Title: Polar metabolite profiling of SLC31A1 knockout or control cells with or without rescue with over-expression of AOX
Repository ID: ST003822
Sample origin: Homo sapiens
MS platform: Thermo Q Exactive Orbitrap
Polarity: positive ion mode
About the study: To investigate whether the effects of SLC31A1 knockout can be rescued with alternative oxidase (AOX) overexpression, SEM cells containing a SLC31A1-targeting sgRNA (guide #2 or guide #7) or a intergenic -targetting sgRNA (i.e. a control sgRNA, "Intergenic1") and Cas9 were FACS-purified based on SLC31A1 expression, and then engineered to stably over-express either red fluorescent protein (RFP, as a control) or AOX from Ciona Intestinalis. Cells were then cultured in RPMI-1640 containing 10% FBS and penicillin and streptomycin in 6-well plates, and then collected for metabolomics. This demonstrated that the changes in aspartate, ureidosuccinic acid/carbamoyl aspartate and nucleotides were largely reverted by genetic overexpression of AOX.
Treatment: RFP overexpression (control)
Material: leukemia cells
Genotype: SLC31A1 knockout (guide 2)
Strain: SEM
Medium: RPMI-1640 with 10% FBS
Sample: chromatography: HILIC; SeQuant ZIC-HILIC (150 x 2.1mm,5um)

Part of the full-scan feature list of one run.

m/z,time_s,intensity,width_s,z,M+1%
904.586,91,3.0e6,7,1,54
790.554,91,2.4e6,9,1,48
627.530,91,8.2e5,10,1,47
838.550,91,7.3e5,9,1,50
836.535,91,7.2e5,9,1,49
902.570,91,7.0e5,10,1,51
788.538,91,5.5e5,9,1,43
918.367,91,5.1e5,7,1,58
840.565,91,5.0e5,10,1,48
812.538,91,4.9e5,10,1,48
902.389,92,8.7e5,7,1,55
538.520,92,6.4e5,9,1,43
680.473,92,5.0e5,10,1,55
762.521,92,4.8e5,9,1,47
391.283,94,2.7e6,16,1,29
750.533,94,1.1e6,15,1,50
474.008,94,1.0e6,10,1,18
84.508,94,9.0e5,6,-,-
856.576,94,5.7e5,10,1,56
442.036,94,5.0e5,9,-,-
700.566,94,4.9e5,19,-,-
748.516,94,4.5e5,10,1,55
810.595,95,1.3e7,21,1,47
808.579,95,1.1e7,16,1,52
782.562,95,7.6e6,16,1,49
834.596,95,4.4e6,15,1,52
768.545,95,3.6e6,30,1,49
832.581,95,3.4e6,12,1,51
836.606,95,3.2e6,21,1,54
806.564,95,2.9e6,15,1,59
768.582,95,2.6e6,19,1,49
752.550,95,2.0e6,33,1,48
724.523,95,2.0e6,16,1,45
744.550,95,1.9e6,28,1,41
766.530,95,1.7e6,16,1,54
766.566,95,1.3e6,15,1,45
87.399,95,1.2e6,6,1,5
792.583,95,1.1e6,16,1,56
780.546,95,1.0e6,15,1,45
399.249,95,9.2e5,13,1,22
718.533,95,8.2e5,30,-,-
794.562,95,8.0e5,15,1,37
858.592,95,7.3e5,12,1,41
820.616,95,6.9e5,24,1,52
860.607,95,5.6e5,16,1,54
830.565,95,5.3e5,12,1,41
89.842,95,5.2e5,16,-,-
798.592,95,5.0e5,24,1,45
818.600,95,4.6e5,15,1,53
822.631,95,4.6e5,30,1,50
393.285,97,1.6e7,12,1,21
758.561,97,1.3e7,19,1,48
149.060,97,1.0e7,6,1,11
376.258,97,7.8e6,13,1,21
784.578,97,6.6e6,19,1,48
434.311,97,3.9e6,13,1,25
794.599,97,2.7e6,21,1,53
163.075,97,2.6e6,25,1,9
730.534,97,2.4e6,15,1,46
756.545,97,1.4e6,15,1,41
343.153,97,1.1e6,12,1,21
716.554,97,8.4e5,19,1,36
360.180,97,7.1e5,10,1,22
796.577,97,6.6e5,27,1,48
84.284,97,6.1e5,19,-,-
776.573,97,5.0e5,13,1,48
732.550,98,1.8e7,21,1,47
315.122,98,3.5e6,27,1,19
332.148,98,3.2e6,27,1,21
744.586,98,1.3e6,30,1,48
704.518,98,1.2e6,15,1,44
352.159,98,1.1e6,12,-,-
81.394,98,8.6e5,19,-,-
171.138,98,5.4e5,28,-,-
760.577,99,3.4e7,28,1,45
786.594,99,2.5e7,27,1,49
706.532,99,3.3e6,19,1,42
746.565,99,2.7e6,31,1,45
746.602,99,2.6e6,34,1,45
796.614,99,2.4e6,28,1,44
718.569,99,2.4e6,28,1,43
772.577,99,1.9e6,22,1,45
84.508,99,1.6e6,19,-,-
814.626,99,1.4e6,36,-,-
311.185,99,1.4e6,13,1,25
838.621,99,1.3e6,28,1,45
774.592,99,1.3e6,31,1,52
770.596,99,8.0e5,27,1,50
184.073,99,7.6e5,30,-,-
84.620,99,7.6e5,30,-,-
87.511,99,5.6e5,27,-,-
118.065,99,4.7e5,27,-,-
692.552,99,4.6e5,27,1,50
862.619,101,7.6e5,25,1,60
701.552,102,1.1e6,18,1,39
703.569,104,9.7e6,25,1,43
800.609,104,5.2e5,31,-,-
78.174,104,4.9e5,22,-,-
87.623,104,4.8e5,10,-,-
675.536,105,4.9e5,15,1,37
524.371,108,1.1e6,18,1,38
251.185,108,8.4e5,28,-,-
788.608,110,1.3e7,55,-,-
798.627,110,4.9e5,36,-,-
87.623,110,4.5e5,9,-,-
773.617,110,4.5e5,36,-,-
789.613,114,5.5e6,51,1,28
772.613,114,7.8e5,49,-,-
720.583,114,6.0e5,39,-,-
815.630,116,7.3e5,40,1,44
774.629,117,6.6e5,55,1,49
335.105,120,2.6e6,27,1,17
176.071,120,1.1e6,27,1,11
264.078,120,9.5e5,16,1,17
348.064,122,3.0e6,45,1,16
160.043,122,2.0e6,25,1,7
226.180,126,2.6e6,24,1,13
459.067,126,2.1e6,14,1,22
244.190,126,1.6e6,22,1,13
307.187,132,5.3e5,12,1,12
212.165,132,5.2e5,12,1,14
249.134,134,8.9e6,12,1,13
184.060,135,9.5e5,10,1,9
222.032,135,5.4e5,10,-,-
322.102,137,9.8e5,12,1,12
445.051,137,5.8e5,9,1,26
151.087,137,4.7e5,15,-,-
167.081,138,9.4e6,7,-,-
238.082,138,3.7e6,10,1,11
325.102,138,3.2e6,10,1,14
192.159,138,2.8e6,12,1,7
239.149,138,1.6e6,10,1,9
404.074,138,1.6e6,9,1,15
528.180,138,5.9e5,6,-,-
813.678,138,5.3e5,57,1,55
250.118,138,5.0e5,55,1,12
256.175,138,4.7e5,10,-,-
239.066,140,1.0e7,13,1,11
423.150,140,6.6e5,12,-,-
178.097,140,4.9e5,13,-,-
195.123,144,4.6e6,16,1,9
114.091,147,5.2e5,19,-,-
167.081,149,2.8e7,19,1,9
121.076,149,1.4e6,22,-,-
169.097,152,2.9e6,34,1,8
138.091,153,1.0e6,16,1,8
151.096,155,2.5e6,18,1,7
366.074,156,3.7e6,24,1,17
125.071,156,9.6e5,58,-,-
168.123,156,7.4e5,18,-,-
347.079,156,4.6e5,28,1,22
166.097,161,5.3e7,4,-,-
124.063,161,1.8e6,24,1,7
166.089,164,6.7e5,13,-,-
111.055,164,5.8e5,19,-,-
183.076,165,2.7e6,12,1,8
201.087,165,1.1e6,10,1,8
417.020,165,8.3e5,22,1,24
128.051,165,6.0e5,13,-,-
166.097,167,1.2e8,7,1,9
190.098,167,8.8e6,36,1,10
102.055,167,5.0e6,16,1,4
167.095,167,1.2e6,38,-,-
256.093,170,3.0e6,16,1,12
155.082,170,3.0e6,18,1,7
162.103,170,9.8e5,19,1,11
144.982,170,7.3e5,42,-,-
168.065,170,6.2e5,52,-,-
166.106,170,5.9e5,10,-,-
200.055,171,9.6e5,16,1,7
268.129,171,5.1e5,42,-,-
123.055,173,1.0e6,15,-,-
271.092,174,4.8e5,22,-,-
313.102,177,8.9e5,22,1,18
141.066,177,7.0e5,16,-,-
279.097,177,5.6e5,52,1,22
297.107,182,5.6e5,47,1,20
246.170,183,5.1e5,21,-,-
167.081,184,1.0e7,7,-,-
166.105,184,8.2e5,38,-,-
878.871,186,7.5e5,18,1,38
166.103,186,6.1e5,27,-,-
594.040,187,3.9e6,16,1,26
149.071,189,1.3e7,43,1,11
137.071,190,1.7e6,18,-,-
139.087,190,1.1e6,15,-,-
466.906,192,1.1e6,22,-,-
101.071,193,8.6e6,15,1,4
289.091,193,3.3e6,16,1,13
450.932,193,3.1e6,21,1,16
127.039,193,2.9e6,16,1,7
290.087,193,1.4e6,18,1,12
873.915,193,1.3e6,19,1,36
373.123,193,6.2e5,19,1,17
186.089,193,6.1e5,21,-,-
185.092,195,8.5e7,19,1,9
167.081,195,1.4e7,13,-,-
201.087,195,8.2e5,19,-,-
186.076,195,6.9e5,60,-,-
477.949,196,1.4e6,47,1,20
83.060,198,1.3e6,178,-,-
185.101,198,5.8e5,21,-,-
359.107,199,2.7e6,18,1,16
170.081,199,1.6e6,16,1,9
195.076,199,1.4e6,47,1,10
185.085,199,7.1e5,7,-,-
185.084,199,5.7e5,21,-,-
341.097,201,4.9e5,21,-,-
113.071,204,1.0e6,16,1,7
171.076,204,5.9e5,23,-,-
232.154,208,1.5e6,21,1,12
445.977,209,2.7e7,63,-,-
127.087,209,1.2e6,25,1,9
447.972,212,3.6e6,62,1,16
259.081,217,5.1e5,60,-,-
213.087,218,3.1e6,63,1,11
232.081,218,1.3e6,22,1,11
410.939,220,5.1e5,65,-,-
268.104,223,2.4e6,22,1,10
172.060,223,1.1e6,22,1,8
446.980,226,4.6e6,62,-,-
180.087,228,2.6e6,43,1,8
74.060,228,6.2e5,13,-,-
257.077,230,4.3e7,59,1,11
151.087,230,4.4e5,59,-,-
343.112,231,5.8e6,25,1,15
841.941,231,6.2e5,32,1,35
136.062,234,9.6e5,7,-,-
130.050,237,1.6e6,18,1,6
157.097,240,5.7e5,25,-,-
89.997,240,4.7e5,35,-,-
143.081,242,2.0e6,22,1,8
136.062,245,2.9e6,18,1,5
289.055,251,4.5e6,25,1,13
114.066,255,7.7e5,18,1,7
117.085,255,4.6e5,12,1,6
212.103,265,4.5e5,19,1,9
136.062,267,7.5e5,21,-,-
89.997,276,6.4e5,13,-,-
120.081,279,1.4e6,10,-,-
83.060,280,9.6e5,9,-,-
166.086,283,4.6e6,22,1,10
148.060,283,3.1e6,62,-,-
120.081,283,1.8e6,13,1,8
175.110,283,5.3e5,21,-,-
176.113,284,6.7e6,25,-,-
129.105,284,3.8e6,21,-,-
88.076,286,4.8e5,18,-,-
201.087,287,1.6e6,34,1,10
186.076,287,5.8e5,84,1,12
202.071,289,9.3e5,22,1,9
378.967,292,7.6e5,57,1,16
130.159,293,4.7e5,19,1,11
120.081,296,1.0e6,25,-,-
129.105,298,2.0e6,13,-,-
413.993,298,6.8e5,15,-,-
220.118,299,3.0e6,78,1,10
414.004,301,5.6e7,75,1,17
809.973,301,1.8e7,52,1,34
89.997,301,8.7e5,21,-,-
173.092,302,3.4e6,27,1,7
204.087,304,9.2e5,94,1,11
129.105,311,1.5e6,19,-,-
353.115,311,7.6e5,19,1,18
454.054,312,6.2e5,18,1,20
431.091,314,2.8e6,18,1,19
415.097,314,2.0e6,18,1,19
438.059,314,6.8e5,19,1,20
544.033,314,4.8e5,74,1,23
301.048,315,2.8e6,22,1,12
148.060,317,3.2e6,18,1,7
192.087,317,1.5e6,34,1,8
139.119,318,8.5e6,27,-,-
166.097,320,6.9e6,15,1,9
127.061,321,4.9e5,18,-,-
167.081,326,1.8e6,22,-,-
283.038,327,6.5e5,62,1,13
137.071,327,4.9e5,34,-,-
204.123,330,2.4e6,22,1,9
263.076,330,1.9e6,31,-,-
245.065,330,9.5e5,28,-,-
166.097,336,5.1e6,21,-,-
262.092,336,5.4e5,53,1,16
118.086,337,2.3e7,21,1,6
231.097,337,3.4e6,46,1,10
132.102,343,1.6e7,35,1,8
139.119,343,9.6e6,9,-,-
92.110,343,1.7e6,24,-,-
86.096,345,4.2e6,24,1,6
138.048,349,5.9e5,6,-,-
90.055,352,5.3e5,32,-,-
138.076,357,4.5e5,37,-,-
102.055,358,2.2e7,9,1,5
143.081,358,1.3e6,38,1,7
203.103,360,1.4e7,25,1,9
188.071,360,2.2e6,21,1,12
83.060,360,1.2e6,145,-,-
548.010,361,6.6e5,29,1,23
125.071,362,4.8e5,247,-,-
102.055,364,2.3e7,16,-,-
156.072,364,8.0e6,25,-,-
150.058,364,3.9e6,27,1,7
119.082,364,8.7e5,19,-,-
138.049,365,2.5e6,25,-,-
133.032,365,1.5e6,16,1,6
184.108,373,3.2e6,25,1,9
141.066,374,7.5e5,21,1,7
159.076,374,7.5e5,21,1,7
232.081,376,1.3e6,38,1,11
214.071,376,8.5e5,38,1,11
102.055,383,1.5e7,31,-,-
134.081,391,1.4e6,21,1,5
418.960,392,1.2e6,81,1,17
814.928,392,1.2e6,102,-,-
202.119,400,1.3e6,37,-,-
158.154,400,8.9e5,19,1,10
166.097,401,3.6e6,16,1,8
815.931,402,4.5e5,92,-,-
516.037,404,5.3e5,18,1,20
247.109,404,5.2e5,12,1,14
203.139,404,5.1e5,21,1,11
165.051,405,5.6e5,37,-,-
120.065,407,3.3e7,27,1,0
121.069,407,1.4e6,27,1,15
219.097,407,5.4e5,16,1,8
287.087,408,4.5e5,19,1,16
257.077,410,1.6e7,15,1,11
167.081,410,2.6e6,21,-,-
245.076,410,2.0e6,15,1,10
124.063,410,9.9e5,13,1,9
84.044,410,8.2e5,27,1,5
273.072,410,7.0e5,15,-,-
276.071,411,1.6e6,16,1,11
157.061,411,1.1e6,13,-,-
358.123,411,1.0e6,18,1,20
139.050,411,6.7e5,13,-,-
130.050,411,6.0e5,16,-,-
275.087,413,7.0e6,22,1,11
222.097,413,5.9e6,22,1,10
303.081,413,2.1e6,12,1,14
387.102,413,7.1e5,22,1,17
77.091,413,6.9e5,12,-,-
259.092,413,4.9e5,19,1,11
122.084,414,5.1e6,6,-,-
118.086,414,4.3e6,9,1,5
124.100,414,3.0e6,9,-,-
88.112,414,5.6e5,19,-,-
72.081,414,5.0e5,12,-,-
170.092,416,1.5e6,21,-,-
117.074,417,4.5e6,7,-,-
202.071,417,1.0e6,37,1,11
116.065,417,6.5e5,15,-,-
124.087,419,4.7e5,113,-,-
184.060,420,8.4e5,21,1,9
115.039,422,5.3e5,7,-,-
384.152,423,6.9e5,16,1,15
378.138,425,7.7e6,16,1,18
70.065,425,3.3e6,18,1,6
117.068,425,4.8e5,16,-,-
116.071,426,1.4e8,18,1,6
122.084,426,1.3e7,16,-,-
221.113,426,2.3e6,54,-,-
75.075,426,6.7e5,15,-,-
157.097,426,4.6e5,19,-,-
263.076,428,3.1e7,22,1,12
245.065,428,9.7e6,22,1,11
115.039,428,6.9e5,18,-,-
230.186,428,4.5e5,22,-,-
136.076,431,1.2e6,6,-,-
145.099,431,6.9e5,6,-,-
227.055,431,5.4e5,25,-,-
285.057,432,9.7e5,28,1,9
187.071,432,4.6e5,52,-,-
382.133,435,9.5e5,48,1,16
182.081,437,5.7e6,16,1,10
136.076,437,1.7e6,12,1,11
165.054,437,1.4e6,15,1,11
454.176,437,4.7e5,13,1,15
123.044,437,4.4e5,15,-,-
256.093,438,5.8e7,18,1,12
192.108,438,7.3e6,15,-,-
212.103,438,6.3e6,18,1,9
262.092,438,1.9e6,18,1,11
174.085,438,1.8e6,15,-,-
145.100,438,1.6e6,12,-,-
83.060,438,1.1e6,107,-,-
130.067,438,7.0e5,13,-,-
257.090,438,5.4e5,18,-,-
127.076,438,4.6e5,13,-,-
189.087,440,2.1e6,15,1,8
171.076,440,1.0e6,16,1,7
141.066,440,5.4e5,58,-,-
150.076,441,6.4e5,22,-,-
162.112,446,2.3e6,6,-,-
206.102,446,9.3e5,19,1,9
162.112,455,7.3e6,14,1,8
156.029,455,1.5e6,12,1,8
274.103,456,4.4e6,46,1,12
230.113,456,8.2e5,27,1,10
252.108,458,7.1e5,60,-,-
